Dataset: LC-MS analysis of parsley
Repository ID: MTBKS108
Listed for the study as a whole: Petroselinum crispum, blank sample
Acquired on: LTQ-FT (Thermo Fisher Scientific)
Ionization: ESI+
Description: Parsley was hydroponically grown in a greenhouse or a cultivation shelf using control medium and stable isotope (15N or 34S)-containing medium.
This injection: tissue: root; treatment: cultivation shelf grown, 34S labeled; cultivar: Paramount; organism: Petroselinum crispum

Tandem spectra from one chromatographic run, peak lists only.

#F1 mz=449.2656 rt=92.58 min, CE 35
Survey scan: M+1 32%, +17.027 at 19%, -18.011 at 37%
```text
169.1332 ... 0.045
207.2218 ... 0.043
265.1049 ... 0.035
290.2311 ... 0.037
318.2603 ... 0.033
319.3188 ... 0.044
321.2101 ... 0.036
335.2419 ... 0.036
337.2544 ... 0.211
361.4285 ... 0.082
375.1227 ... 0.034
381.1410 ... 0.153
385.1368 ... 0.031
387.4788 ... 0.049
389.3807 ... 0.099
391.3095 ... 0.149
393.2509 ... 0.032
403.4931 ... 0.085
405.3144 ... 0.030
413.2886 ... 0.060
430.6885 ... 0.416
431.3044 ... 1.000
439.6970 ... 0.035
```

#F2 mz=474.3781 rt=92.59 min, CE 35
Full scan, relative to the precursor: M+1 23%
```text
236.2468 ... 0.110
456.4642 ... 1.000
```

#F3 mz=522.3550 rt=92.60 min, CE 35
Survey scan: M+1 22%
```text
184.0803 ... 0.380
504.4504 ... 1.000
```

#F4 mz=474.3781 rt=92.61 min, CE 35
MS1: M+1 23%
```text
236.1785 ... 0.129
456.4709 ... 1.000
457.4438 ... 0.396
```

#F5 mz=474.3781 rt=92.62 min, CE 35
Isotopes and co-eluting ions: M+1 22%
```text
236.1791 ... 0.114
456.4632 ... 1.000
```

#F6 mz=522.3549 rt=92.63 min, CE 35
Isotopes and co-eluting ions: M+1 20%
```text
184.0650 ... 0.343
504.4354 ... 1.000
```

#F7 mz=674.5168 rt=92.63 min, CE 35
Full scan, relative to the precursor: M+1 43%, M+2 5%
```text
284.2880 ... 0.052
344.2345 ... 0.144
383.4185 ... 0.083
545.7126 ... 0.039
555.6423 ... 0.152
573.4970 ... 1.000
586.6638 ... 0.031
614.0355 ... 0.034
614.8036 ... 0.633
615.6228 ... 0.409
632.5956 ... 0.105
655.8181 ... 0.038
656.6933 ... 0.126
```

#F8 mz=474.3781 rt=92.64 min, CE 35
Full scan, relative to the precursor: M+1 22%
```text
236.1763 ... 0.102
456.4885 ... 1.000
457.4900 ... 0.360
```

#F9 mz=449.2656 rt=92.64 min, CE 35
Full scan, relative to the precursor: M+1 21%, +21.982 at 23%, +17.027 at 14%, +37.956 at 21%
```text
169.1193 ... 0.037
207.0363 ... 0.034
263.2486 ... 0.046
279.3006 ... 0.033
300.9954 ... 0.037
337.3510 ... 0.283
361.3785 ... 0.048
375.0681 ... 0.062
381.2935 ... 0.185
388.1587 ... 0.050
389.4018 ... 0.122
391.3855 ... 0.145
403.1850 ... 0.083
405.3820 ... 0.058
430.5033 ... 0.315
431.2798 ... 1.000
432.3817 ... 0.030
```

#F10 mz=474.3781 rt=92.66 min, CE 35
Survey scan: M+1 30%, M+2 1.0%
```text
236.1903 ... 0.115
456.4883 ... 1.000
```

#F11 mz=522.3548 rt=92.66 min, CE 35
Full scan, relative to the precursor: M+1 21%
```text
184.0056 ... 0.311
504.4552 ... 1.000
```

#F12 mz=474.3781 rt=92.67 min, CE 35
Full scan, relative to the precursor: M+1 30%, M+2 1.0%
```text
236.1868 ... 0.117
456.5115 ... 1.000
457.5095 ... 0.397
```

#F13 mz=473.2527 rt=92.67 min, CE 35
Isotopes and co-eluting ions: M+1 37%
```text
173.1321 ... 0.329
193.1145 ... 0.548
199.2351 ... 0.438
213.1699 ... 0.342
217.1017 ... 0.482
227.1901 ... 0.372
229.2081 ... 0.343
245.1411 ... 0.634
247.1293 ... 0.364
248.2586 ... 0.340
269.2332 ... 0.349
271.0365 ... 0.382
273.0675 ... 0.450
286.2523 ... 0.341
287.3479 ... 0.389
296.2389 ... 0.517
311.3363 ... 0.443
314.2506 ... 0.707
315.2410 ... 0.559
340.2681 ... 0.648
349.2280 ... 0.343
363.4276 ... 0.333
367.3611 ... 0.472
381.3620 ... 0.537
410.3531 ... 0.371
445.2969 ... 0.422
454.3291 ... 0.618
455.4120 ... 1.000
```

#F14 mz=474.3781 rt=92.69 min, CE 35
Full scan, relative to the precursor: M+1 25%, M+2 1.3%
```text
236.1513 ... 0.106
456.4646 ... 1.000
```

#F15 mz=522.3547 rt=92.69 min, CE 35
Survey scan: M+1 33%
```text
184.0530 ... 0.316
504.4272 ... 1.000
```

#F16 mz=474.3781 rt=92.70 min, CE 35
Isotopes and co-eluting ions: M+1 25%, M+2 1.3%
```text
236.1633 ... 0.123
456.5134 ... 1.000
457.5049 ... 0.445
```

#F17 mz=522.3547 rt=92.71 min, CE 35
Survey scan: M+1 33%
```text
184.0463 ... 0.341
504.4792 ... 1.000
505.4687 ... 0.396
```

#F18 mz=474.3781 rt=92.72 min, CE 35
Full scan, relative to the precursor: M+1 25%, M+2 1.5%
```text
236.2662 ... 0.103
456.4971 ... 1.000
```

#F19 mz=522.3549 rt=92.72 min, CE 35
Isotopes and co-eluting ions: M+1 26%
```text
184.0633 ... 0.310
504.4647 ... 1.000
```

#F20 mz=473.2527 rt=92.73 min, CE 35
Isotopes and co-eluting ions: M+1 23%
```text
164.9929 ... 0.383
173.0738 ... 0.456
175.0018 ... 0.431
185.1325 ... 0.425
193.1387 ... 1.000
199.1229 ... 0.510
203.0842 ... 0.692
217.1026 ... 0.574
227.1411 ... 0.632
245.2838 ... 0.855
247.1901 ... 0.475
269.1958 ... 0.654
273.0982 ... 0.758
286.2951 ... 0.665
287.3152 ... 0.615
296.2726 ... 0.874
297.2264 ... 0.510
311.3826 ... 0.679
314.2878 ... 0.788
315.2544 ... 0.579
339.3092 ... 0.829
340.2848 ... 0.767
349.3069 ... 0.462
353.2471 ... 0.549
363.3951 ... 0.583
367.4004 ... 0.652
381.3747 ... 0.808
455.4279 ... 0.668
```

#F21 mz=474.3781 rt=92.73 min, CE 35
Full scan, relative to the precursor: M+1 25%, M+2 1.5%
```text
236.1402 ... 0.107
456.5273 ... 1.000
457.5246 ... 0.363
```

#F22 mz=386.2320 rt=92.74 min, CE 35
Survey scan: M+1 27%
```text
216.2745 ... 0.101
218.2645 ... 0.061
242.1172 ... 0.031
258.2382 ... 0.061
284.2373 ... 1.000
302.3400 ... 0.075
326.2800 ... 0.585
344.2763 ... 0.491
```

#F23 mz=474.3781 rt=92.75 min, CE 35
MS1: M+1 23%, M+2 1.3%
```text
236.1358 ... 0.106
456.4698 ... 1.000
```

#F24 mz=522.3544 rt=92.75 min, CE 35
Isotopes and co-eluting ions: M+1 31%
```text
184.1213 ... 0.308
504.4649 ... 1.000
```

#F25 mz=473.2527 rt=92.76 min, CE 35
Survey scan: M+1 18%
```text
191.0777 ... 0.481
193.1346 ... 1.000
199.1450 ... 0.484
203.0754 ... 0.608
217.1338 ... 0.561
226.1258 ... 0.449
227.0891 ... 0.649
245.1622 ... 0.899
247.1992 ... 0.533
269.1881 ... 0.534
273.1262 ... 0.739
286.2083 ... 0.721
287.3238 ... 0.586
296.2421 ... 0.909
297.2957 ... 0.731
311.3026 ... 0.446
314.2486 ... 0.946
315.3087 ... 0.749
325.2978 ... 0.438
339.2621 ... 0.792
340.2981 ... 0.875
353.2897 ... 0.542
363.1821 ... 0.797
367.3620 ... 0.498
368.2786 ... 0.471
377.4199 ... 0.485
381.2732 ... 0.879
455.2990 ... 0.644
```

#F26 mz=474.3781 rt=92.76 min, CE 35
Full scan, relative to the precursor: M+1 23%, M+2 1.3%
```text
236.1728 ... 0.115
456.4524 ... 1.000
457.4859 ... 0.366
```

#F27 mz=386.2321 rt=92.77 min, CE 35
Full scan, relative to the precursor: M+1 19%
```text
216.2326 ... 0.099
218.2306 ... 0.055
258.2656 ... 0.072
284.1883 ... 1.000
302.2618 ... 0.067
326.2906 ... 0.579
344.2825 ... 0.462
```

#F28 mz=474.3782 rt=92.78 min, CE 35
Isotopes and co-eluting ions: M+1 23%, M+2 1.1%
```text
236.2536 ... 0.101
456.4879 ... 1.000
```

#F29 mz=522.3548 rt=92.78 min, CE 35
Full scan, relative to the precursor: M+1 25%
```text
184.0135 ... 0.311
504.4771 ... 1.000
```

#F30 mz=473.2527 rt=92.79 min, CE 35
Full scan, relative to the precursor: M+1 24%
```text
165.1031 ... 0.366
185.1260 ... 0.322
193.1098 ... 0.820
199.1270 ... 0.343
217.0897 ... 0.412
226.1428 ... 0.387
227.1918 ... 0.482
243.1136 ... 0.334
245.1667 ... 0.640
247.1612 ... 0.400
269.2712 ... 0.398
273.2488 ... 0.488
286.2845 ... 0.480
287.3404 ... 0.470
296.2313 ... 0.790
297.2265 ... 0.402
311.2322 ... 0.538
314.1706 ... 0.618
315.2628 ... 0.618
325.2411 ... 0.424
339.2933 ... 0.493
340.2594 ... 1.000
347.3853 ... 0.394
363.3300 ... 0.452
367.2301 ... 0.334
368.3167 ... 0.327
377.3122 ... 0.381
381.3391 ... 0.666
```
